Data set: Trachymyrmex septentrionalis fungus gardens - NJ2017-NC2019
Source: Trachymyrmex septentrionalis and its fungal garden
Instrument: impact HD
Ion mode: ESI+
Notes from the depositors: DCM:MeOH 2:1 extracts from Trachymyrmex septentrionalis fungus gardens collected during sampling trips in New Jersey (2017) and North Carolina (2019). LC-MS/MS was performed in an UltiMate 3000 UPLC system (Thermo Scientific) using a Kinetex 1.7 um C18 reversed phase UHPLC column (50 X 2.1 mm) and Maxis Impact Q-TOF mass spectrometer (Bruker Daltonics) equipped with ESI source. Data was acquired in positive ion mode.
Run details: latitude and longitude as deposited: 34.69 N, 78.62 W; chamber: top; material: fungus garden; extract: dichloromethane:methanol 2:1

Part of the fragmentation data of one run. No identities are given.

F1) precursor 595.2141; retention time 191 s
1. 147.015 2
2. 167.044 2
3. 184.049 3
4. 206.031 2
5. 309.150 2
6. 311.161 2
7. 313.035 3
8. 325.095 3
9. 335.066 2
10. 338.194 2
11. 349.152 2
12. 367.101 2
13. 368.113 8
14. 380.115 6
15. 383.098 4
16. 398.127 25
17. 399.131 10
18. 593.212 2
19. 595.214 100

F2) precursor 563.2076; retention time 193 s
1. 103.018 4
2. 120.997 5
3. 157.081 4
4. 179.047 4
5. 184.051 8
6. 185.018 4
7. 205.064 5
8. 220.056 4
9. 279.099 5
10. 307.156 4
11. 311.125 4
12. 317.051 4
13. 349.119 4
14. 365.110 4
15. 366.119 57
16. 367.126 10
17. 483.302 4
18. 497.146 4
19. 545.200 6
20. 560.240 4
21. 561.197 9
22. 561.268 7
23. 563.207 100

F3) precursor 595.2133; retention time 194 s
1. 147.017 5
2. 175.015 7
3. 184.052 8
4. 249.095 3
5. 287.039 12
6. 288.043 4
7. 353.108 3
8. 367.099 5
9. 368.113 5
10. 370.118 3
11. 380.110 7
12. 383.100 4
13. 398.124 31
14. 399.132 12
15. 400.131 4
16. 455.081 4
17. 565.206 6
18. 575.321 3
19. 593.202 3
20. 593.243 3
21. 593.282 4
22. 595.215 100

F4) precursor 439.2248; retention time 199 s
1. 137.033 2
2. 167.046 2
3. 179.046 1
4. 191.014 1
5. 203.033 4
6. 259.150 3
7. 260.153 1
8. 273.079 1
9. 277.162 3
10. 278.163 1
11. 306.182 1
12. 369.179 10
13. 370.181 2
14. 420.268 1
15. 436.261 1
16. 437.204 6
17. 439.225 100

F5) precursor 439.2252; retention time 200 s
1. 114.097 2
2. 119.021 2
3. 123.049 2
4. 133.069 2
5. 147.016 3
6. 166.029 2
7. 167.046 4
8. 168.050 3
9. 181.063 3
10. 184.048 1
11. 185.018 1
12. 186.024 2
13. 193.066 3
14. 203.032 4
15. 209.062 1
16. 211.073 1
17. 221.027 2
18. 221.097 2
19. 259.155 5
20. 277.161 5
21. 359.113 1
22. 369.179 8
23. 437.164 1
24. 437.212 8
25. 439.224 100

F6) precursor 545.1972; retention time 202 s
1. 219.044 7
2. 365.112 100
3. 366.116 18
4. 543.251 5
5. 543.286 4
6. 543.331 8
7. 545.199 85

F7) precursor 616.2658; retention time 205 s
1. 147.019 10
2. 163.015 22
3. 167.045 19
4. 204.082 57
5. 205.083 9
6. 218.063 6
7. 275.160 16
8. 287.040 10
9. 289.930 8
10. 291.926 8
11. 292.192 17
12. 308.183 17
13. 331.942 11
14. 351.947 7
15. 393.962 18
16. 411.978 6
17. 413.971 13
18. 415.964 15
19. 436.220 8
20. 452.215 9
21. 454.229 100
22. 455.234 30
23. 455.981 20
24. 457.971 7
25. 475.992 21
26. 477.988 34
27. 540.006 72
28. 558.015 29

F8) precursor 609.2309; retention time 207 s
1. 137.034 4
2. 147.017 9
3. 163.052 3
4. 184.049 4
5. 189.031 4
6. 209.059 3
7. 287.043 5
8. 359.154 4
9. 383.067 3
10. 397.117 7
11. 398.130 5
12. 412.144 21
13. 413.146 16
14. 414.163 3
15. 580.221 4
16. 607.230 4
17. 607.278 6
18. 607.328 6
19. 609.231 100

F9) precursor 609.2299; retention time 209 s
1. 147.017 12
2. 151.048 5
3. 159.018 13
4. 163.017 4
5. 177.027 4
6. 184.053 6
7. 189.030 20
8. 203.048 11
9. 217.031 5
10. 217.063 6
11. 218.068 5
12. 234.070 7
13. 287.040 8
14. 325.121 5
15. 327.095 4
16. 361.017 5
17. 369.136 4
18. 379.033 4
19. 397.117 7
20. 398.126 5
21. 399.122 4
22. 412.140 46
23. 413.150 13
24. 414.159 36
25. 415.163 7
26. 607.279 4
27. 607.328 8
28. 609.229 100

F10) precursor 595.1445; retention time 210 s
1. 119.019 7
2. 147.018 100
3. 148.021 10
4. 287.041 55
5. 288.044 10

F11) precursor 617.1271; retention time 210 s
1. 147.018 9
2. 289.930 5
3. 308.016 9
4. 309.023 13
5. 331.068 38
6. 331.941 9
7. 332.072 6
8. 351.951 9
9. 353.947 6
10. 371.958 5
11. 393.963 19
12. 395.960 5
13. 413.969 13
14. 415.964 16
15. 455.983 15
16. 457.979 5
17. 475.992 25
18. 477.986 40
19. 540.004 100
20. 558.014 30
21. 602.029 4
22. 617.126 89

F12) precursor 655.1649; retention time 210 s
1. 119.019 6
2. 147.017 100
3. 291.073 6
4. 347.065 57
5. 348.068 13

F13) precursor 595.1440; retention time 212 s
1. 119.019 8
2. 147.018 100
3. 148.022 10
4. 287.041 63
5. 288.045 11

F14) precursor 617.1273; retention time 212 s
1. 147.017 10
2. 287.040 7
3. 289.929 6
4. 290.912 5
5. 308.018 15
6. 309.023 12
7. 331.067 49
8. 331.943 16
9. 332.070 9
10. 351.951 7
11. 353.947 4
12. 373.957 7
13. 379.026 4
14. 393.963 23
15. 395.960 5
16. 413.969 14
17. 415.964 13
18. 455.984 17
19. 457.977 7
20. 475.989 22
21. 477.985 35
22. 540.005 96
23. 558.014 33
24. 617.128 100

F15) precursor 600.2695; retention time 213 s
1. 119.019 6
2. 147.018 52
3. 148.021 15
4. 149.025 10
5. 163.015 15
6. 167.047 10
7. 184.051 14
8. 204.082 56
9. 209.060 9
10. 218.096 6
11. 275.162 9
12. 287.043 16
13. 288.047 8
14. 289.047 6
15. 292.188 35
16. 293.191 8
17. 420.226 7
18. 421.216 6
19. 436.218 5
20. 438.232 100
21. 439.239 28
22. 454.228 13

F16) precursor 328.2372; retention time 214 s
1. 91.020 6
2. 93.035 7
3. 95.052 12
4. 107.055 6
5. 119.056 6
6. 121.070 12
7. 123.087 4
8. 125.068 5
9. 130.094 87
10. 131.056 5
11. 131.097 11
12. 138.101 7
13. 139.084 5
14. 140.117 10
15. 149.069 5
16. 151.086 5
17. 161.103 6
18. 163.052 4
19. 166.099 45
20. 167.098 6
21. 184.111 100
22. 194.133 12
23. 202.124 18
24. 212.145 14
25. 310.224 5

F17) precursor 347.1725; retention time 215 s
1. 107.055 14
2. 145.074 11
3. 159.056 30
4. 159.090 7
5. 161.036 25
6. 163.049 8
7. 171.058 12
8. 173.046 8
9. 173.070 10
10. 175.063 10
11. 185.076 16
12. 188.062 8
13. 201.071 100
14. 213.072 11
15. 219.085 9
16. 227.088 40
17. 228.097 9
18. 241.111 11
19. 243.134 19
20. 255.133 8
21. 265.141 8
22. 271.130 91
23. 272.131 11
24. 283.130 31
25. 284.130 12
26. 301.143 72
27. 329.138 37
28. 329.159 32

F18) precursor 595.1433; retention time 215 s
1. 147.018 100
2. 148.020 12
3. 184.049 5
4. 193.066 4
5. 287.043 27
6. 288.045 8
7. 291.073 5
8. 309.080 5
9. 592.296 4
10. 593.237 5

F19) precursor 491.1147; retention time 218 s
1. 313.021 17
2. 314.029 8
3. 330.027 20
4. 345.050 100
5. 346.055 21
6. 347.057 4

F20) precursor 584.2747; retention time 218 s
1. 147.018 50
2. 148.020 4
3. 184.051 35
4. 204.082 62
5. 205.086 11
6. 218.099 7
7. 221.110 5
8. 275.160 17
9. 276.164 4
10. 292.189 40
11. 293.193 6
12. 420.222 36
13. 421.222 9
14. 438.233 100
15. 439.235 31
16. 440.240 5

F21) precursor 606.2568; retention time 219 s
1. 137.034 5
2. 147.018 4
3. 149.106 4
4. 159.094 5
5. 167.046 4
6. 184.053 3
7. 281.122 3
8. 287.036 4
9. 367.247 5
10. 395.108 5
11. 396.110 3
12. 410.127 41
13. 411.130 9
14. 412.138 3
15. 415.202 4
16. 423.266 5
17. 460.220 3
18. 547.261 3
19. 603.274 9
20. 606.257 100

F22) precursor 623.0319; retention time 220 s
1. 125.962 5
2. 269.921 4
3. 289.931 6
4. 290.913 4
5. 329.947 4
6. 331.943 12
7. 333.941 5
8. 351.950 9
9. 353.946 5
10. 373.957 5
11. 393.963 22
12. 413.971 13
13. 415.965 15
14. 455.982 21
15. 457.979 7
16. 475.989 22
17. 477.985 37
18. 478.983 4
19. 540.004 100
20. 541.005 10
21. 558.015 33
22. 623.032 99

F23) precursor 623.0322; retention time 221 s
1. 269.923 4
2. 287.933 4
3. 289.929 5
4. 290.915 4
5. 331.944 12
6. 333.938 4
7. 351.951 8
8. 353.945 4
9. 393.964 19
10. 413.970 13
11. 415.966 12
12. 455.982 18
13. 457.980 6
14. 475.989 20
15. 477.985 33
16. 478.983 4
17. 540.004 90
18. 541.007 11
19. 558.015 30
20. 559.020 4
21. 623.032 100

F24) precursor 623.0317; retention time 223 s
1. 125.962 4
2. 269.922 4
3. 287.934 4
4. 289.929 7
5. 290.914 5
6. 291.925 4
7. 331.943 12
8. 333.939 4
9. 351.950 7
10. 353.944 5
11. 393.962 18
12. 413.970 12
13. 415.965 14
14. 455.981 17
15. 457.977 6
16. 475.989 19
17. 477.985 36
18. 478.986 4
19. 540.004 93
20. 541.007 10
21. 558.015 29
22. 623.031 100

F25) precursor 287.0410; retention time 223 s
1. 86.062 1
2. 107.015 1
3. 108.997 1
4. 110.977 1
5. 120.998 7
6. 121.033 1
7. 129.039 1
8. 135.051 1
9. 136.996 2
10. 138.001 1
11. 143.059 1
12. 145.075 1
13. 147.018 2
14. 152.993 16
15. 153.996 1
16. 157.041 1
17. 161.033 1
18. 164.994 4
19. 183.008 2
20. 185.035 2
21. 213.035 5
22. 214.043 1
23. 231.047 3
24. 241.031 1
25. 243.053 1
26. 258.038 4
27. 259.046 2
28. 287.041 100

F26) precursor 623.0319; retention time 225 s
1. 269.922 4
2. 287.933 5
3. 289.931 6
4. 290.914 4
5. 291.925 5
6. 331.944 11
7. 351.951 8
8. 353.946 5
9. 373.958 5
10. 393.963 22
11. 395.959 4
12. 413.970 13
13. 415.966 12
14. 455.982 17
15. 457.979 6
16. 475.990 23
17. 477.985 36
18. 478.989 5
19. 540.004 89
20. 541.006 10
21. 558.015 29
22. 623.032 100

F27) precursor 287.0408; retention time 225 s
1. 95.051 1
2. 105.001 1
3. 107.017 2
4. 109.071 1
5. 120.999 7
6. 136.992 2
7. 139.046 1
8. 141.042 1
9. 143.057 1
10. 145.077 1
11. 147.018 1
12. 147.055 1
13. 150.984 1
14. 152.992 20
15. 161.037 1
16. 164.993 8
17. 171.020 1
18. 183.005 2
19. 183.092 1
20. 187.128 1
21. 203.049 1
22. 213.036 6
23. 229.030 1
24. 231.045 4
25. 241.031 3
26. 258.035 5
27. 259.045 4
28. 287.042 100

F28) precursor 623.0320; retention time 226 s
1. 125.963 4
2. 269.922 4
3. 287.934 6
4. 289.930 7
5. 290.915 4
6. 291.925 4
7. 331.943 13
8. 351.951 9
9. 353.946 6
10. 393.964 21
11. 413.971 15
12. 415.966 12
13. 455.983 17
14. 457.979 7
15. 475.990 19
16. 477.985 37
17. 478.985 4
18. 540.004 94
19. 541.008 9
20. 558.015 30
21. 623.032 100

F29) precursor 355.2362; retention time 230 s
1. 83.051 5
2. 95.052 6
3. 105.037 9
4. 107.052 6
5. 109.068 5
6. 133.072 5
7. 137.068 5
8. 353.220 28
9. 355.234 100

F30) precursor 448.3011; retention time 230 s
1. 95.053 3
2. 107.054 5
3. 109.070 3
4. 127.083 3
5. 131.059 3
6. 145.075 3
7. 147.090 4
8. 159.092 5
9. 161.035 3
10. 163.086 3
11. 185.073 3
12. 187.087 3
13. 191.083 3
14. 213.109 3
15. 227.119 3
16. 235.072 3
17. 243.120 3
18. 244.122 3
19. 245.099 5
20. 249.092 3
21. 253.141 3
22. 357.197 3
23. 386.266 3
24. 387.205 3
25. 427.251 3
26. 445.259 3
27. 445.289 3
28. 448.302 100

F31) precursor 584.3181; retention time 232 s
1. 104.074 31
2. 124.971 9
3. 149.109 4
4. 184.051 100
5. 185.057 8
6. 424.201 14
7. 438.227 6
8. 541.315 7
9. 542.318 4
10. 558.011 10
11. 581.331 14
12. 582.332 8
13. 584.324 5

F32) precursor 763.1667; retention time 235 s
1. 147.018 55
2. 169.002 6
3. 477.111 100
4. 478.115 32
5. 479.115 5
6. 763.168 12

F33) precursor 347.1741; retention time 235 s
1. 109.069 12
2. 119.055 8
3. 131.057 14
4. 133.074 11
5. 147.055 8
6. 159.091 9
7. 161.033 8
8. 163.052 10
9. 175.092 8
10. 185.072 13
11. 187.055 12
12. 187.089 8
13. 201.071 72
14. 213.071 15
15. 227.087 25
16. 259.120 11
17. 267.162 9
18. 283.152 21
19. 285.027 27
20. 289.130 8
21. 313.023 49
22. 315.003 22
23. 329.164 100
24. 330.029 31
25. 330.163 10
26. 331.026 8
27. 345.051 17
28. 347.173 39

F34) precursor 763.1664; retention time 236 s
1. 147.017 63
2. 148.021 6
3. 169.002 8
4. 313.056 5
5. 477.112 100
6. 478.115 31
7. 479.119 7
8. 763.168 13

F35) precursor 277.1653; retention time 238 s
1. 79.017 6
2. 81.033 7
3. 93.037 13
4. 95.051 18
5. 105.038 10
6. 109.033 40
7. 109.070 10
8. 111.048 9
9. 119.056 7
10. 121.071 100
11. 123.051 69
12. 123.086 10
13. 131.059 9
14. 135.088 9
15. 139.085 26
16. 140.090 6
17. 143.058 9
18. 147.056 10
19. 149.070 20
20. 157.077 13
21. 161.108 10
22. 167.081 7
23. 171.092 7
24. 173.072 9
25. 173.109 26
26. 213.144 24
27. 231.156 38
28. 277.165 21

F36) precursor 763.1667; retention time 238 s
1. 147.018 44
2. 148.021 4
3. 313.057 5
4. 477.111 100
5. 478.114 28
6. 479.119 6
7. 763.168 15

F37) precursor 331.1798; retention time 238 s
1. 143.058 5
2. 145.038 14
3. 157.039 6
4. 157.076 7
5. 159.055 14
6. 161.071 6
7. 171.057 19
8. 185.074 4
9. 188.062 9
10. 203.086 100
11. 204.089 12
12. 209.112 5
13. 215.088 15
14. 227.125 7
15. 229.104 9
16. 267.159 8
17. 285.133 4
18. 285.170 5
19. 313.168 9
20. 331.180 23

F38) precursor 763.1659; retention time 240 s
1. 147.017 31
2. 184.051 5
3. 313.056 6
4. 477.112 100
5. 478.117 26
6. 479.121 5
7. 763.168 33

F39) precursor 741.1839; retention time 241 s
1. 119.019 5
2. 147.018 100
3. 148.021 10
4. 287.042 11

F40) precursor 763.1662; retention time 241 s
1. 147.019 21
2. 184.053 9
3. 308.016 7
4. 313.056 7
5. 471.343 39
6. 472.350 10
7. 477.112 100
8. 478.114 26
9. 763.166 59

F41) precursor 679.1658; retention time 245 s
1. 119.019 10
2. 147.018 100
3. 148.021 11
4. 287.042 18

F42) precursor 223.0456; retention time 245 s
1. 150.998 12
2. 169.012 12
3. 178.944 12
4. 190.979 57
5. 191.980 17
6. 207.013 53
7. 208.014 14
8. 208.992 100
9. 209.991 36

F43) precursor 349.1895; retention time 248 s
1. 81.033 7
2. 95.051 7
3. 143.058 17
4. 147.090 11
5. 159.091 12
6. 160.062 15
7. 163.084 7
8. 165.068 22
9. 171.058 8
10. 173.104 7
11. 186.080 16
12. 187.052 100
13. 188.056 11
14. 199.056 9
15. 213.074 10
16. 213.108 18
17. 219.082 23
18. 220.084 11
19. 243.196 8
20. 255.155 36
21. 269.138 24
22. 285.171 11
23. 301.168 34
24. 315.148 57
25. 316.155 18
26. 316.191 13
27. 347.177 25
28. 349.188 24

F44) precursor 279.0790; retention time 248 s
1. 145.075 5
2. 171.010 5
3. 173.030 9
4. 201.025 100
5. 202.030 17
6. 219.038 80
7. 220.041 13
8. 279.078 93

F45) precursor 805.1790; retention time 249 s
1. 119.019 6
2. 147.018 100
3. 148.022 9
4. 169.002 12
5. 187.015 4
6. 229.029 8
7. 309.025 4
8. 313.059 5
9. 355.068 8
10. 373.084 6
11. 459.098 16
12. 460.101 5
13. 519.123 92
14. 520.127 31
15. 521.125 7
16. 805.176 21

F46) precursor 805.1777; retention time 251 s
1. 147.017 52
2. 148.021 5
3. 169.003 5
4. 355.069 4
5. 373.081 4
6. 459.102 4
7. 519.124 100
8. 520.127 25
9. 521.130 6
10. 805.177 14

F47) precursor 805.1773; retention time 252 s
1. 147.017 48
2. 148.022 5
3. 169.002 5
4. 519.123 100
5. 520.126 29
6. 521.128 5
7. 805.179 13

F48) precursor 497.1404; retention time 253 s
1. 107.054 7
2. 119.018 12
3. 121.072 6
4. 125.065 5
5. 145.075 5
6. 147.018 100
7. 148.019 6
8. 157.076 4
9. 159.092 12
10. 171.091 6
11. 173.109 5
12. 190.028 14
13. 199.088 4
14. 219.120 11
15. 223.124 4
16. 233.137 8
17. 242.149 5
18. 245.100 6
19. 289.169 6
20. 335.252 5
21. 383.207 5
22. 435.278 5
23. 453.295 8
24. 479.325 5
25. 481.287 5
26. 494.320 29
27. 495.266 12
28. 495.324 19

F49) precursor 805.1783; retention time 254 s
1. 147.018 39
2. 148.021 5
3. 459.100 4
4. 519.123 100
5. 520.128 29
6. 521.127 7
7. 805.180 15

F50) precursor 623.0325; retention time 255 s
1. 269.921 4
2. 287.935 4
3. 289.931 8
4. 290.914 4
5. 291.926 4
6. 331.944 12
7. 333.937 5
8. 351.950 8
9. 353.946 5
10. 393.963 22
11. 395.957 4
12. 413.972 14
13. 415.965 11
14. 455.983 18
15. 457.977 6
16. 475.989 20
17. 477.986 33
18. 478.985 4
19. 540.004 90
20. 541.007 11
21. 558.015 27
22. 623.032 100

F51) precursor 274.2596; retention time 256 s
1. 70.027 2
2. 88.041 10
3. 91.020 2
4. 102.058 3
5. 106.055 6
6. 119.055 1
7. 135.088 1
8. 212.218 3
9. 213.101 1
10. 215.095 1
11. 227.124 2
12. 230.229 2
13. 231.234 1
14. 256.246 13
15. 257.251 2
16. 274.259 100
